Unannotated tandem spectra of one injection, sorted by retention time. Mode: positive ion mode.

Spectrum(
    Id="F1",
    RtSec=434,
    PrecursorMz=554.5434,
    masses=[252.267, 253.273, 264.268, 265.272, 266.275, 282.280, 283.282, 284.284, 518.517, 534.524, 536.529, 554.537],
    heights=[0.022, 0.043, 0.261, 0.404, 0.210, 0.035, 0.055, 0.030, 0.089, 0.027, 1.000, 0.167]
)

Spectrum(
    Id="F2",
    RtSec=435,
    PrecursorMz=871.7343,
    masses=[264.268, 562.554, 574.552, 576.577, 592.563, 610.577, 685.605, 686.613, 754.615, 772.622, 811.576, 813.620, 871.724],
    heights=[0.078, 0.049, 0.279, 0.026, 0.392, 0.045, 0.032, 0.632, 1.000, 0.244, 0.049, 0.128, 0.705]
)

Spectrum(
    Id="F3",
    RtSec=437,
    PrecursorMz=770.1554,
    masses=[124.998, 184.074, 262.250, 363.296, 504.342, 574.557, 589.562, 628.542, 629.550, 751.613, 751.631, 752.620],
    heights=[0.033, 1.000, 0.026, 0.026, 0.041, 0.036, 0.045, 0.026, 0.878, 0.032, 0.032, 0.038]
)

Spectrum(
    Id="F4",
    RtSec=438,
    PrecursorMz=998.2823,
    masses=[207.033, 221.086, 223.065, 266.999, 281.052, 297.082, 299.064, 341.018, 355.070, 359.031, 371.102, 415.034, 429.090, 445.120, 503.107, 519.140, 577.133, 593.161, 725.174, 947.214, 963.249, 998.287],
    heights=[0.006, 0.010, 0.014, 0.023, 0.056, 0.013, 0.006, 0.063, 0.205, 0.006, 0.201, 0.010, 0.152, 0.141, 0.082, 0.024, 0.007, 0.007, 0.006, 0.008, 0.112, 1.000]
)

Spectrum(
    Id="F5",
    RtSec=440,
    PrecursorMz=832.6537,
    masses=[184.074, 647.594, 652.600, 774.598, 814.653],
    heights=[0.123, 0.672, 0.020, 1.000, 0.052]
)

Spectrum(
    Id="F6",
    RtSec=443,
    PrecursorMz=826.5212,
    masses=[264.269, 265.273, 441.208, 616.592, 626.583, 627.590, 628.593, 630.606, 644.596, 645.600, 646.602, 664.618, 766.505, 807.648, 808.656, 826.530],
    heights=[0.064, 0.049, 0.031, 0.037, 0.037, 0.073, 0.241, 0.025, 0.041, 0.090, 0.286, 0.064, 0.684, 0.024, 1.000, 0.078]
)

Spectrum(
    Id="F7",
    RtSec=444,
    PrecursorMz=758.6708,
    masses=[264.269, 265.273, 266.276, 559.562, 560.567, 562.583, 576.568, 577.574, 578.577, 596.584, 740.627],
    heights=[0.159, 0.163, 0.061, 0.040, 0.115, 0.020, 0.062, 0.129, 0.372, 0.059, 1.000]
)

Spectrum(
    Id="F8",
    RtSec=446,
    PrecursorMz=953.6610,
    masses=[184.074, 759.637, 953.662],
    heights=[0.156, 1.000, 0.240]
)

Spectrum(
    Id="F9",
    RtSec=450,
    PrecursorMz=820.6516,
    masses=[184.074, 635.590, 679.564, 762.600],
    heights=[0.158, 0.060, 0.034, 1.000]
)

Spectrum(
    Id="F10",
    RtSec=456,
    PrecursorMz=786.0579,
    masses=[125.001, 184.074, 264.267, 576.564, 588.570, 604.599, 605.605, 606.580, 622.610, 623.621, 724.557, 761.651, 767.645, 768.633, 783.573, 783.629],
    heights=[0.032, 1.000, 0.074, 0.032, 0.162, 0.028, 0.131, 0.163, 0.027, 0.131, 0.029, 0.053, 0.129, 0.463, 0.021, 0.086]
)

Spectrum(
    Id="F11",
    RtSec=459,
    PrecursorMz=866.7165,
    masses=[59.063, 184.073, 262.051, 262.253, 264.268, 610.592, 628.601, 646.614, 681.579, 790.651, 808.662, 863.929, 866.714],
    heights=[0.026, 0.006, 0.039, 0.009, 0.012, 0.023, 0.086, 0.011, 0.006, 0.223, 0.056, 0.006, 1.000]
)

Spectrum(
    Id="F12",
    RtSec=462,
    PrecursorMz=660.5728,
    masses=[117.038, 189.164, 203.180, 265.254, 269.226, 285.169, 287.238, 313.273, 339.289, 361.273, 387.290, 483.386, 625.470, 625.513, 643.527],
    heights=[0.033, 0.023, 0.074, 0.026, 0.115, 0.029, 0.192, 0.063, 1.000, 0.245, 0.053, 0.478, 0.149, 0.234, 0.486]
)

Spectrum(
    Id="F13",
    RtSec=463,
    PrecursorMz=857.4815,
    masses=[116.968, 184.075, 195.036, 596.584, 770.644, 782.657, 799.667, 857.481],
    heights=[0.045, 0.041, 0.615, 0.012, 0.019, 0.015, 0.151, 1.000]
)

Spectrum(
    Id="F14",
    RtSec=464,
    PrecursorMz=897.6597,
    masses=[184.072, 425.397, 426.402, 618.608, 630.615, 648.607, 648.630, 703.576, 711.629, 712.630, 780.640, 782.661, 798.662, 810.682, 838.626, 839.628, 880.733],
    heights=[0.095, 0.073, 0.075, 0.024, 0.048, 0.022, 0.069, 0.034, 0.081, 1.000, 0.044, 0.055, 0.035, 0.050, 0.057, 0.847, 0.022]
)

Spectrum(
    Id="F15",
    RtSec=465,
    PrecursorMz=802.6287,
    masses=[252.270, 253.273, 264.270, 265.273, 266.276, 591.590, 592.594, 602.588, 603.591, 604.593, 605.603, 606.609, 620.597, 621.601, 622.604, 640.618, 782.648, 783.653, 784.654],
    heights=[0.027, 0.023, 0.133, 0.128, 0.049, 0.036, 0.091, 0.092, 0.172, 0.434, 0.022, 0.061, 0.089, 0.186, 0.532, 0.093, 0.037, 0.038, 1.000]
)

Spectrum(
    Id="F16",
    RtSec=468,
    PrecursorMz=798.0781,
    masses=[262.254, 263.255, 264.269, 280.266, 599.593, 601.615, 616.586, 616.611, 617.603, 618.604, 635.618, 657.575, 779.655, 780.637, 780.665],
    heights=[0.180, 0.116, 0.028, 0.020, 0.126, 0.025, 0.028, 0.047, 0.429, 0.031, 0.058, 0.033, 1.000, 0.041, 0.076]
)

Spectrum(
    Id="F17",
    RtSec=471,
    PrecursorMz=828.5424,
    masses=[264.269, 265.272, 266.276, 618.608, 628.601, 629.605, 630.608, 631.620, 632.624, 646.610, 647.615, 648.619, 666.635, 768.520, 809.669, 810.671, 811.686, 828.544],
    heights=[0.070, 0.061, 0.021, 0.039, 0.037, 0.084, 0.261, 0.021, 0.029, 0.038, 0.089, 0.289, 0.053, 0.329, 0.029, 1.000, 0.022, 0.042]
)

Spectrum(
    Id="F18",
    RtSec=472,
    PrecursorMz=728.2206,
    masses=[265.258, 292.298, 305.283, 337.269, 339.289, 390.276, 392.298, 419.248, 462.297, 464.317, 587.537, 710.544, 710.582],
    heights=[0.021, 0.031, 0.023, 0.032, 1.000, 0.441, 0.030, 0.023, 0.052, 0.031, 0.364, 0.032, 0.029]
)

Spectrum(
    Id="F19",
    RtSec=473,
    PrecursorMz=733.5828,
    masses=[184.073, 295.320, 308.302, 309.304, 339.290, 340.293, 341.296, 342.298, 392.293, 393.295, 394.298, 395.300, 463.299, 464.304, 465.307, 590.558, 591.563, 592.569, 715.569, 731.222, 733.582],
    heights=[0.012, 0.008, 0.014, 0.012, 0.089, 0.205, 0.190, 0.082, 0.039, 0.093, 0.100, 0.041, 0.008, 0.014, 0.009, 0.025, 0.038, 0.302, 0.017, 0.006, 1.000]
)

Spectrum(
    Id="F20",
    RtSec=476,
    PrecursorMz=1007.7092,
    masses=[184.075, 813.681, 1007.708],
    heights=[0.131, 1.000, 0.194]
)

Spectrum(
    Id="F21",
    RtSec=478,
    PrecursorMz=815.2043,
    masses=[125.001, 184.074, 185.077, 186.079, 264.269, 616.600, 617.602, 634.612, 635.613, 796.664, 797.667],
    heights=[0.039, 1.000, 0.178, 0.024, 0.055, 0.069, 0.051, 0.074, 0.059, 0.199, 0.171]
)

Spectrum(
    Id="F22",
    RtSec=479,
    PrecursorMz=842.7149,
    masses=[59.064, 264.270, 586.592, 604.602, 622.613, 766.654, 784.664, 824.687, 840.006, 842.716],
    heights=[0.041, 0.044, 0.033, 0.137, 0.022, 0.317, 0.097, 0.014, 0.015, 1.000]
)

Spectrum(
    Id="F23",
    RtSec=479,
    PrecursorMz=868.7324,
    masses=[59.064, 264.270, 612.607, 630.618, 648.625, 792.670, 810.681, 865.945, 868.731],
    heights=[0.055, 0.053, 0.057, 0.204, 0.032, 0.464, 0.135, 0.020, 1.000]
)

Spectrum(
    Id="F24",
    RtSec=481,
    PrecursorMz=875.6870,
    masses=[689.641, 690.643],
    heights=[0.172, 1.000]
)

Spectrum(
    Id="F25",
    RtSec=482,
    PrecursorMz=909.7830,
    masses=[262.253, 264.269, 612.606, 630.614, 648.627, 690.644, 792.668, 810.679, 909.779],
    heights=[0.022, 0.089, 0.109, 0.401, 0.063, 0.023, 1.000, 0.490, 0.494]
)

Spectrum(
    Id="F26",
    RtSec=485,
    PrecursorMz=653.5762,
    masses=[59.064, 252.271, 253.272, 264.267, 265.270, 282.274, 311.237, 355.282, 356.289, 379.284, 380.289, 381.298, 382.303, 407.323, 408.318, 548.479, 576.509, 605.609, 617.605, 633.581, 635.615, 636.504],
    heights=[0.281, 0.052, 0.039, 0.197, 0.153, 0.030, 0.042, 0.062, 0.077, 0.079, 0.086, 0.076, 0.086, 0.024, 0.060, 0.134, 0.102, 0.100, 0.278, 0.044, 1.000, 0.025]
)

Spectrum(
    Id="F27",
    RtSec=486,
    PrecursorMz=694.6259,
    masses=[100.113, 407.252, 579.532, 677.506],
    heights=[0.052, 0.024, 1.000, 0.028]
)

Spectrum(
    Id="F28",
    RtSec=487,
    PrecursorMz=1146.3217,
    masses=[221.084, 266.999, 281.050, 295.105, 297.082, 341.020, 355.070, 371.102, 415.039, 429.089, 445.119, 503.108, 519.138, 577.133, 593.148, 651.145, 687.621, 741.189, 873.203, 1095.257, 1111.285, 1146.321],
    heights=[0.011, 0.010, 0.033, 0.007, 0.007, 0.040, 0.147, 0.132, 0.007, 0.116, 0.104, 0.044, 0.015, 0.010, 0.007, 0.007, 0.008, 0.005, 0.008, 0.009, 0.111, 1.000]
)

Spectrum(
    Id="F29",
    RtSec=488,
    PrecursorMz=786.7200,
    masses=[266.284, 284.295, 302.305, 340.357, 588.605, 606.615, 624.625, 768.665],
    heights=[0.031, 0.076, 0.035, 0.048, 0.048, 0.575, 1.000, 0.047]
)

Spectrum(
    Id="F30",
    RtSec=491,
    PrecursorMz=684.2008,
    masses=[73.048, 147.065, 207.033, 221.084, 225.036, 266.998, 281.051, 295.106, 341.018, 355.068, 359.028, 400.983, 429.088, 475.002, 489.053, 667.535, 684.200],
    heights=[0.008, 0.017, 0.023, 0.049, 0.007, 0.026, 0.037, 0.009, 0.184, 0.147, 0.009, 0.028, 0.301, 0.011, 0.017, 0.006, 1.000]
)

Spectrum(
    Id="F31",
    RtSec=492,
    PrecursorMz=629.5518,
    masses=[121.096, 185.132, 201.164, 203.177, 213.166, 227.179, 243.221, 245.227, 262.251, 263.259, 264.270, 265.276, 269.229, 287.238, 327.295, 342.327, 361.284, 363.290, 594.541, 611.536, 611.582, 629.544],
    heights=[0.016, 0.017, 0.016, 0.044, 0.030, 0.016, 0.029, 0.033, 0.040, 0.038, 0.084, 0.052, 0.057, 0.146, 0.026, 0.046, 0.080, 0.092, 0.033, 0.194, 0.026, 1.000]
)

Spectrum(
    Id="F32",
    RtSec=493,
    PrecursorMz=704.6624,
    masses=[59.063, 60.066, 60.077, 155.007, 179.194, 184.074, 185.072, 247.237, 265.263, 313.273, 339.291, 340.288, 341.286, 365.257, 392.297, 419.257, 563.547, 616.115, 628.588, 628.624, 669.581, 704.665],
    heights=[0.787, 0.087, 0.025, 0.033, 0.019, 0.146, 0.022, 0.022, 0.026, 0.019, 0.020, 0.079, 0.020, 0.020, 0.028, 0.083, 0.034, 0.027, 0.036, 0.040, 0.042, 1.000]
)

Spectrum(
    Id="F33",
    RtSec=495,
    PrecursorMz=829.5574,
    masses=[252.269, 253.272, 264.268, 265.271, 282.280, 384.384, 385.388, 618.617, 619.620, 630.616, 631.617, 632.639, 633.636, 648.627, 649.628, 667.642, 810.678, 811.679, 813.306, 813.550, 813.771, 813.983],
    heights=[0.069, 0.050, 0.184, 0.141, 0.051, 0.052, 0.055, 0.071, 0.228, 0.276, 0.597, 0.047, 0.202, 0.360, 0.910, 0.149, 0.092, 1.000, 0.049, 0.091, 0.046, 0.047]
)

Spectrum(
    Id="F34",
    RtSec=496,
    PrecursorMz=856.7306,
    masses=[59.063, 264.269, 265.271, 339.292, 395.354, 600.609, 618.617, 636.635, 646.638, 656.633, 657.635, 658.639, 659.595, 674.640, 675.647, 676.650, 677.602, 694.666, 780.666, 798.681, 838.702, 856.730],
    heights=[0.023, 0.033, 0.011, 0.008, 0.011, 0.015, 0.072, 0.009, 0.012, 0.013, 0.024, 0.079, 0.035, 0.008, 0.028, 0.081, 0.009, 0.014, 0.175, 0.052, 0.334, 1.000]
)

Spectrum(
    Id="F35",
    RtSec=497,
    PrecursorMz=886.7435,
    masses=[59.064, 264.268, 618.618, 630.617, 632.633, 648.627, 666.640, 810.679, 828.690, 883.898, 886.739],
    heights=[0.100, 0.023, 0.014, 0.086, 0.010, 0.133, 0.013, 0.332, 0.041, 0.031, 1.000]
)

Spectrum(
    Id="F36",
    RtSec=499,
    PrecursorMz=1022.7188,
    masses=[116.968, 195.036, 630.616, 648.623, 666.638, 810.678, 828.694, 1022.717],
    heights=[0.028, 0.454, 0.047, 0.088, 0.011, 0.257, 0.076, 1.000]
)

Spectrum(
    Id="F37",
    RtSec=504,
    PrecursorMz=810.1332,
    masses=[184.075, 252.269, 264.268, 282.281, 384.387, 390.279, 419.350, 421.368, 444.334, 602.620, 614.619, 616.640, 618.622, 628.590, 630.618, 632.635, 648.625, 669.606, 669.627, 792.669, 794.680, 808.065],
    heights=[0.030, 0.099, 0.562, 0.067, 0.057, 0.059, 0.023, 0.100, 0.024, 0.024, 0.063, 0.034, 0.134, 0.022, 1.000, 0.190, 0.347, 0.034, 0.047, 0.117, 0.065, 0.028]
)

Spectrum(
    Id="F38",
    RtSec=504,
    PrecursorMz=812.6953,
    masses=[252.268, 264.267, 282.278, 368.388, 444.330, 602.620, 614.617, 616.635, 630.608, 632.627, 634.278, 650.639, 792.137, 794.678, 795.869, 795.900, 796.287, 796.529, 796.747, 796.959, 810.088, 812.689],
    heights=[0.064, 0.224, 0.081, 0.055, 0.025, 0.116, 0.396, 0.125, 0.021, 0.778, 0.025, 0.162, 0.044, 1.000, 0.053, 0.023, 0.051, 0.089, 0.067, 0.062, 0.024, 0.167]
)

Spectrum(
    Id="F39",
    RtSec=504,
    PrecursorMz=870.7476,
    masses=[59.063, 264.269, 614.622, 616.636, 632.632, 650.642, 794.684, 812.695, 867.954, 870.743],
    heights=[0.099, 0.095, 0.098, 0.016, 0.354, 0.060, 0.774, 0.221, 0.036, 1.000]
)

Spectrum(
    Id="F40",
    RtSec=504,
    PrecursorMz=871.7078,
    masses=[59.063, 264.269, 265.272, 614.623, 615.625, 632.631, 633.636, 651.644, 794.685, 795.689, 812.691, 813.698, 836.696, 854.706, 868.963],
    heights=[0.132, 0.089, 0.046, 0.024, 0.099, 0.103, 0.391, 0.063, 0.088, 1.000, 0.023, 0.282, 0.042, 0.023, 0.040]
)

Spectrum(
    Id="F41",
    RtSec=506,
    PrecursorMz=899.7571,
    masses=[264.268, 614.621, 632.632, 650.647, 794.684, 812.690, 839.682, 841.711, 899.759],
    heights=[0.114, 0.105, 0.394, 0.066, 1.000, 0.542, 0.044, 0.086, 0.461]
)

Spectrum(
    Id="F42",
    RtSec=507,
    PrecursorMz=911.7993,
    masses=[264.268, 492.371, 493.373, 614.619, 632.630, 650.641, 794.683, 812.692, 851.644, 911.797],
    heights=[0.113, 0.047, 0.056, 0.117, 0.403, 0.063, 1.000, 0.544, 0.034, 0.486]
)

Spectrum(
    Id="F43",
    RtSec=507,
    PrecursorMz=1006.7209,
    masses=[116.968, 195.036, 264.269, 614.618, 632.632, 650.645, 794.681, 812.694, 1006.719],
    heights=[0.022, 0.331, 0.040, 0.048, 0.171, 0.029, 0.527, 0.206, 1.000]
)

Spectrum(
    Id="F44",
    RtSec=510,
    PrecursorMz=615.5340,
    masses=[313.274, 314.278, 341.305, 342.309, 578.679, 579.534, 580.534, 598.547],
    heights=[0.146, 0.139, 0.136, 0.171, 0.025, 0.065, 1.000, 0.046]
)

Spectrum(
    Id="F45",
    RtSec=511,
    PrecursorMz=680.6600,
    masses=[59.063, 252.268, 264.267, 265.250, 282.278, 339.293, 381.298, 383.314, 407.313, 409.328, 435.346, 495.263, 547.469, 575.500, 603.532, 607.388, 632.631, 644.628, 662.640, 663.452, 663.546, 680.658],
    heights=[0.046, 0.033, 0.186, 0.045, 0.034, 0.039, 1.000, 0.166, 0.181, 0.917, 0.082, 0.044, 0.161, 0.799, 0.168, 0.043, 0.059, 0.244, 0.821, 0.145, 0.049, 0.284]
)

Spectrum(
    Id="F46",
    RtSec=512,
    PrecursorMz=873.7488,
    masses=[184.074, 635.649, 653.661, 676.656, 688.628, 694.668, 815.695, 856.717, 873.758],
    heights=[0.190, 0.021, 0.060, 0.047, 0.050, 0.110, 1.000, 0.095, 0.527]
)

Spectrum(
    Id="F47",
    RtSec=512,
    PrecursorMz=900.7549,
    masses=[184.072, 253.089, 601.517, 603.544, 633.630, 644.631, 715.654, 794.682, 795.663, 795.685, 797.530, 812.681, 813.700, 815.708, 824.686, 840.574, 840.701, 842.661, 900.747],
    heights=[0.102, 0.021, 0.057, 0.021, 0.017, 0.019, 0.180, 0.019, 0.017, 0.047, 0.053, 0.022, 0.039, 0.016, 0.027, 0.193, 0.024, 0.743, 1.000]
)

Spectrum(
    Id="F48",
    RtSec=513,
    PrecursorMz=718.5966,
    masses=[184.074, 261.224, 263.237, 264.267, 282.280, 339.292, 341.304, 342.304, 415.340, 416.348, 417.345, 419.320, 421.332, 423.348, 577.515, 577.537, 599.502, 603.537, 609.573, 683.609, 701.571, 718.594],
    heights=[0.035, 0.012, 0.020, 0.010, 0.053, 0.054, 0.015, 0.024, 0.013, 0.014, 0.009, 0.068, 0.365, 0.054, 0.081, 0.017, 0.326, 0.048, 0.029, 0.122, 0.117, 1.000]
)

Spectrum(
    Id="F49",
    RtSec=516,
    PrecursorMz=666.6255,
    masses=[291.268, 339.289, 341.305, 365.305, 367.319, 631.563, 648.643, 649.574],
    heights=[0.033, 0.131, 0.463, 0.459, 0.132, 1.000, 0.042, 0.086]
)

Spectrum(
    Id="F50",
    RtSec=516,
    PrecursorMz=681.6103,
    masses=[59.063, 263.236, 264.238, 381.297, 382.302, 383.314, 384.319, 407.315, 408.317, 409.328, 410.334, 575.501, 576.502, 604.539, 608.388, 663.643, 664.453, 664.560],
    heights=[0.284, 0.031, 0.029, 0.067, 0.085, 0.310, 0.352, 0.371, 0.716, 0.096, 0.108, 0.134, 1.000, 0.021, 0.022, 0.038, 0.071, 0.033]
)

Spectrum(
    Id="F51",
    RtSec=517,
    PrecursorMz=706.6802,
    masses=[59.063, 184.072, 245.226, 263.236, 265.252, 407.314, 409.330, 421.330, 435.345, 573.484, 587.500, 601.515, 607.624, 671.550, 689.570, 706.672],
    heights=[0.046, 0.045, 0.022, 0.063, 0.025, 0.933, 0.880, 0.028, 0.195, 0.192, 0.028, 1.000, 0.032, 0.022, 0.148, 0.310]
)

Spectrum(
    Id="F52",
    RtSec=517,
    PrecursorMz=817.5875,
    masses=[86.098, 125.000, 184.073, 185.076, 186.078, 635.650, 636.652, 637.656, 653.662, 654.663, 655.666, 799.693, 815.082],
    heights=[0.022, 0.058, 1.000, 0.289, 0.111, 0.021, 0.030, 0.059, 0.031, 0.044, 0.101, 0.093, 0.116]
)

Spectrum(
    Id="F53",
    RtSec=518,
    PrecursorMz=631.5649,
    masses=[123.119, 131.086, 171.121, 175.146, 189.168, 203.180, 245.228, 259.243, 262.253, 264.270, 265.272, 269.226, 287.236, 305.251, 343.312, 361.270, 363.295, 596.557, 596.584, 613.548, 613.600, 631.564],
    heights=[0.010, 0.011, 0.010, 0.010, 0.009, 0.053, 0.029, 0.022, 0.025, 0.019, 0.017, 0.067, 0.131, 0.013, 0.014, 0.069, 0.035, 0.030, 0.011, 0.104, 0.030, 1.000]
)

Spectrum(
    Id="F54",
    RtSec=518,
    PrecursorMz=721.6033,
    masses=[59.063, 184.073, 321.209, 323.230, 377.251, 417.328, 579.544, 580.537, 604.607, 606.556, 661.482, 661.509, 721.603],
    heights=[0.139, 0.017, 0.036, 0.008, 0.024, 0.009, 0.005, 0.057, 0.021, 0.268, 0.006, 0.065, 1.000]
)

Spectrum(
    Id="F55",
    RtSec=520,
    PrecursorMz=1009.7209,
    masses=[184.074, 308.295, 815.699, 992.803, 1009.726],
    heights=[0.127, 0.032, 1.000, 0.044, 0.222]
)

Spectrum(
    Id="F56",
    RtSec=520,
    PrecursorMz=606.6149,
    masses=[266.286, 268.264, 284.298, 340.356, 412.419, 588.604, 589.603, 604.705, 606.616],
    heights=[0.267, 0.005, 0.044, 0.088, 0.027, 0.255, 0.008, 0.007, 1.000]
)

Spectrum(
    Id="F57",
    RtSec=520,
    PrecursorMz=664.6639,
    masses=[59.063, 252.269, 264.270, 278.282, 282.283, 289.248, 341.305, 549.480, 606.616, 628.636, 629.530, 646.645, 662.529, 664.663],
    heights=[0.112, 0.038, 0.270, 0.048, 0.041, 0.019, 0.018, 0.033, 0.030, 0.085, 0.083, 0.758, 0.023, 1.000]
)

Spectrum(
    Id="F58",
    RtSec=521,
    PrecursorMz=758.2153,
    masses=[73.047, 147.065, 184.075, 207.031, 221.083, 281.053, 299.062, 335.321, 339.286, 341.021, 355.072, 367.321, 367.335, 415.037, 415.051, 420.319, 429.087, 474.998, 503.107, 589.546, 617.601, 758.219],
    heights=[0.014, 0.014, 0.038, 0.011, 0.035, 0.150, 0.023, 0.011, 0.018, 0.073, 0.053, 0.020, 0.012, 0.038, 0.014, 0.023, 0.092, 0.012, 0.134, 0.011, 0.011, 1.000]
)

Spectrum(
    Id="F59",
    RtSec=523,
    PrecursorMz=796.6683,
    masses=[185.118, 239.234, 491.365, 495.808, 497.382, 523.398, 577.515, 616.616, 747.607, 779.641, 794.093, 796.661],
    heights=[0.015, 0.015, 0.027, 0.014, 0.310, 0.528, 0.340, 0.019, 0.066, 0.031, 0.015, 1.000]
)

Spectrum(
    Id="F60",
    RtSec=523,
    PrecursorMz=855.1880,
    masses=[184.074, 661.599, 709.589, 713.641, 714.651, 807.582, 815.681, 815.712, 816.710, 817.712, 837.682, 838.673, 839.689, 839.716, 840.683, 841.721, 842.644, 844.676, 845.676, 846.682, 847.710, 855.182],
    heights=[0.195, 0.026, 0.028, 0.079, 0.079, 0.050, 0.028, 0.024, 0.054, 0.134, 0.062, 0.063, 0.145, 0.075, 0.026, 0.022, 0.029, 0.485, 0.071, 0.058, 0.031, 1.000]
)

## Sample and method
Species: Mus musculus
Material: sciatic nerve
Treatment: high-fat diet (54% kcal lard)
Time: 36 weeks of age
Genotype: wild type
Strain: BTBR
Method: QTOF positive mode
Dataset: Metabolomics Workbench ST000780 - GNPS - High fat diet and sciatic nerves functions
